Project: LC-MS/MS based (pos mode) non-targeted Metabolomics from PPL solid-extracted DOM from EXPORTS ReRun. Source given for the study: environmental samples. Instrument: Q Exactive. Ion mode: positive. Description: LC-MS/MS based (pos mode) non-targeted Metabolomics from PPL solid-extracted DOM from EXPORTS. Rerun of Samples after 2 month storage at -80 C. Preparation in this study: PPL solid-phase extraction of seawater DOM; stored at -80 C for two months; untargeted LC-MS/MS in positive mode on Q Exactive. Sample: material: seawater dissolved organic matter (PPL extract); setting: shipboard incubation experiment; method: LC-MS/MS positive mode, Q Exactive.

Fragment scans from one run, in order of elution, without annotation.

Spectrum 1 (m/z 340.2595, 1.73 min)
340.258 79
322.249 35
322.130 3
322.091 5
304.118 2
304.081 2
294.097 4
276.086 3
258.112 2
258.078 2
248.092 2
244.201 2
230.082 2
228.159 6
227.175 52
226.191 7
219.807 3
219.782 2
218.081 2
209.165 65
206.080 2
164.070 2
161.096 2
152.071 2
138.055 1
132.102 2
131.117 2
131.085 2
115.075 3
114.092 100
113.108 24
97.065 4
96.081 60
79.055 6
74.097 5
69.071 16

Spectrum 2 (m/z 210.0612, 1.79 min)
210.060 13
205.056 100
192.102 3
192.050 1
187.045 52
184.082 13
182.118 3
178.086 2
169.035 5
166.071 9
164.107 2
161.066 17
159.050 1
151.112 1
143.055 13
141.040 2
126.055 2
125.045 1
119.086 2
114.091 1
114.055 4
98.060 1
96.081 5
86.061 3
79.055 1
69.071 1

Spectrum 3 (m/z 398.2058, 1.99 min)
326.147 3
303.132 100
285.166 44
285.122 20
267.155 26
249.145 2
208.059 28
190.048 8
172.040 1
96.081 1
74.097 5

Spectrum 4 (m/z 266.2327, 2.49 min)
248.128 8
248.090 9
248.061 3
238.107 4
234.112 35
222.110 3
220.133 3
220.096 9
216.101 3
206.082 4
204.102 4
202.123 2
202.087 4
192.102 8
188.070 2
178.086 3
177.091 2
176.107 3
174.093 3
162.091 3
159.080 3
154.123 2
151.076 2
136.001 4
133.100 3
133.064 3
124.076 3
115.095 2
110.060 2
108.081 2
107.086 5
96.081 3
85.029 2
74.097 100
60.045 5
57.071 11

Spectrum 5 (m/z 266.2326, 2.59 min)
249.150 1
248.127 3
248.090 3
234.113 11
220.134 1
220.097 3
216.102 1
206.118 2
206.082 2
204.103 1
202.088 1
176.107 1
145.101 1
133.101 1
109.065 1
74.097 100
57.071 10

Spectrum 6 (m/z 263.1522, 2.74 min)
245.123 2
245.083 2
235.144 2
218.118 2
217.123 3
217.083 5
214.099 3
203.107 3
199.076 3
189.090 5
189.054 2
175.112 3
175.075 3
173.096 2
171.117 3
171.081 3
161.097 3
159.080 2
157.101 2
147.081 3
145.101 3
145.065 2
143.086 3
133.102 2
131.086 2
129.070 2
124.076 2
119.086 3
118.042 100
117.070 2
114.092 24
105.070 3
96.081 2
91.055 2
82.066 2
79.055 3

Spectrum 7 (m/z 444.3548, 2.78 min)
371.266 6
354.239 7
337.212 7
303.341 3
303.085 3
257.884 3
244.200 4
228.160 3
227.175 5
218.970 12
210.148 20
182.154 5
169.098 2
165.091 3
128.070 5
114.091 4
100.112 4
100.076 3
87.999 2
74.097 100
57.071 15

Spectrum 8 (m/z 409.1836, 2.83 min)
409.186 100
391.146 11
373.138 6
363.155 5
345.137 7
327.126 5
327.087 5
317.104 6
301.110 6
299.128 7
299.093 7
289.112 5
283.098 5
273.114 5
271.098 7
255.103 6
253.087 5
243.102 7
229.087 5
227.109 6
227.070 5
225.091 7
217.086 5
215.107 5
213.091 5
211.112 5
201.092 5
189.091 5
187.075 5
185.097 5
183.081 5
173.097 5
165.103 5
157.101 5
95.050 6
74.097 12

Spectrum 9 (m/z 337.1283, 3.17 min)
319.121 100
305.113 40
301.108 53
291.128 72
273.114 88
255.102 48
245.116 74
245.081 53
231.100 73
227.108 68
217.123 53
217.087 40
213.091 61
203.106 59
203.071 48
201.091 51
199.111 57
199.076 45
189.091 65
187.112 55
187.075 54
185.096 68
175.112 54
175.076 59
173.096 78
171.081 57
161.097 71
159.117 52
159.081 54
157.101 71
145.101 66
143.086 41
135.081 40
131.086 39
119.086 39
74.097 42

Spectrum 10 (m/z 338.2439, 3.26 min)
338.242 73
321.217 10
320.232 29
320.149 8
320.115 11
302.141 6
292.118 13
274.109 8
260.092 5
248.128 7
246.113 8
232.100 5
228.160 8
227.175 25
225.159 17
221.197 8
209.165 9
208.133 80
207.149 39
191.107 5
190.123 12
180.137 6
149.060 8
131.118 9
115.075 5
114.092 97
113.108 21
112.076 29
111.092 5
97.065 6
96.081 100
95.050 32
84.081 6
79.055 5
74.097 36
69.071 20

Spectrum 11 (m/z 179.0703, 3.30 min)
164.041 4
161.095 3
161.060 17
155.975 7
155.934 7
151.111 2
151.076 4
149.059 4
143.049 4
140.951 1
137.922 4
137.096 4
137.059 2
133.101 7
133.065 100
132.959 1
131.049 8
128.951 1
123.080 2
119.086 4
119.049 2
117.070 33
115.055 12
109.065 3
107.086 3
105.070 21
103.054 2
102.948 2
96.938 2
96.897 2
95.086 2
93.070 2
91.055 7
79.054 3
67.055 2
55.018 3

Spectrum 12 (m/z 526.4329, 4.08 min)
453.401 1
453.344 100
435.333 36
417.323 1
336.228 12
335.244 2
326.280 7
308.269 1
228.160 3
227.175 2
226.191 11
219.033 1
210.149 31
209.165 33
182.154 9
140.071 2
139.087 4
128.071 3
127.086 1
111.044 2
100.113 39
83.086 3
74.097 1
55.055 2

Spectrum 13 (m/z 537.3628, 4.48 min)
537.364 100
519.994 6
505.333 7
479.244 7
449.880 5
437.164 7
319.271 7
301.225 6
222.023 6
172.153 6
109.065 7
107.086 7
95.049 6
83.050 6
74.097 21

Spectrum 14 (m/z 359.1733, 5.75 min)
341.175 2
341.137 2
313.179 2
313.143 3
295.133 2
285.149 3
267.138 3
253.122 2
242.138 2
225.127 2
224.128 3
218.057 5
218.030 2
214.099 77
211.111 2
209.131 2
206.118 2
201.127 2
197.132 2
187.111 2
183.117 2
173.096 2
171.116 2
157.101 2
144.021 10
143.086 2
119.086 2
118.042 22
114.092 100
111.044 3
109.065 2
101.060 2
97.065 2
96.081 4
74.097 3
69.071 4

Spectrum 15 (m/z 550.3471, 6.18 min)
550.346 88
532.319 1
381.223 4
363.225 100
345.203 4
303.345 1
210.110 3
193.132 5
114.092 2
96.081 2
74.097 29
57.071 3

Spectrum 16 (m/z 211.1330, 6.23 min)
211.131 51
196.088 3
193.123 17
193.103 3
183.117 6
175.112 10
169.101 5
165.128 15
155.085 4
153.091 49
151.112 100
147.117 23
137.096 4
137.060 4
133.101 6
125.096 12
123.117 15
123.081 76
121.101 6
119.086 16
115.075 5
113.060 4
111.081 4
111.044 12
109.102 10
109.065 7
107.086 15
105.070 4
97.065 6
95.086 8
93.070 4
81.070 8
71.050 13
69.071 9
69.034 5
59.050 4

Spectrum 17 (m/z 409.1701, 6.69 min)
331.155 2
327.157 1
304.054 3
303.348 3
303.314 2
272.028 12
254.018 2
217.935 5
217.908 5
201.127 2
199.147 2
175.112 2
175.075 2
173.133 1
171.117 2
160.835 1
145.101 2
133.102 3
131.086 2
123.080 2
121.101 2
119.085 2
114.091 2
111.044 2
109.101 2
109.065 2
107.086 2
93.071 2
83.050 2
81.070 2
75.100 4
75.072 1
74.097 100
59.050 1
57.071 12
56.930 1

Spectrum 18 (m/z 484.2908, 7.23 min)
303.317 3
219.106 11
74.097 100
72.973 2
59.050 3
57.071 10

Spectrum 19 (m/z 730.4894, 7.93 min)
682.397 5
444.126 5
306.313 5
264.244 5
227.129 4
185.159 14
183.162 69
147.185 14
78.006 4
74.097 100

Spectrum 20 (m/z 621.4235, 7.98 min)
472.477 3
275.051 3
185.159 11
183.163 36
147.186 9
86.112 4
74.097 100

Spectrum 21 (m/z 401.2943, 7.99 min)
366.967 3
303.347 3
303.314 4
227.144 4
217.879 15
217.854 8
189.127 4
183.162 11
147.187 5
147.118 3
107.086 4
74.097 100
57.071 5

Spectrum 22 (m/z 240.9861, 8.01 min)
240.986 100
223.111 5
213.127 4
210.938 7
199.111 3
195.117 7
191.179 5
185.096 4
159.117 4
157.102 3
149.132 4
121.101 7
119.086 4
109.101 7
107.086 5
95.086 4
91.054 5
83.086 4
81.070 4
69.070 5
57.071 5
57.049 4
55.055 6

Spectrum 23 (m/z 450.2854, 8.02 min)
303.328 4
74.097 100
57.071 12
56.921 2

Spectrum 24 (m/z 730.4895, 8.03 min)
608.093 5
435.876 4
221.949 10
185.159 12
183.162 68
165.026 4
151.182 4
147.185 16
106.009 4
100.903 4
99.953 5
74.097 100
67.940 3

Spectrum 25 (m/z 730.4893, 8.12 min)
471.323 5
416.217 5
185.159 11
183.163 63
147.186 7
124.101 5
120.921 5
109.914 5
74.097 100

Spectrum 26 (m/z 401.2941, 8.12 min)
303.332 5
217.790 17
211.112 5
183.162 11
166.037 3
155.926 3
147.186 3
147.082 3
107.086 4
94.920 3
81.029 3
74.097 100
57.071 3

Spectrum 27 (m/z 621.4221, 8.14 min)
621.420 69
452.930 3
232.060 4
185.160 7
183.162 42
147.186 12
125.158 4
74.097 100

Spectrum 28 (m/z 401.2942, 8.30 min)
397.110 2
303.338 6
217.278 12
183.189 3
183.163 8
109.101 3
74.097 100
73.953 3
69.071 3
57.071 4

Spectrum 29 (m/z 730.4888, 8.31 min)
630.147 4
412.465 5
303.324 6
292.228 6
218.120 20
216.945 4
185.159 12
183.162 70
147.185 10
74.097 100
70.902 3
67.098 4
51.908 3

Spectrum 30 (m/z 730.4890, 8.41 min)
385.257 4
303.333 5
268.139 4
185.159 22
183.162 76
147.185 16
105.949 4
74.097 100
52.053 4
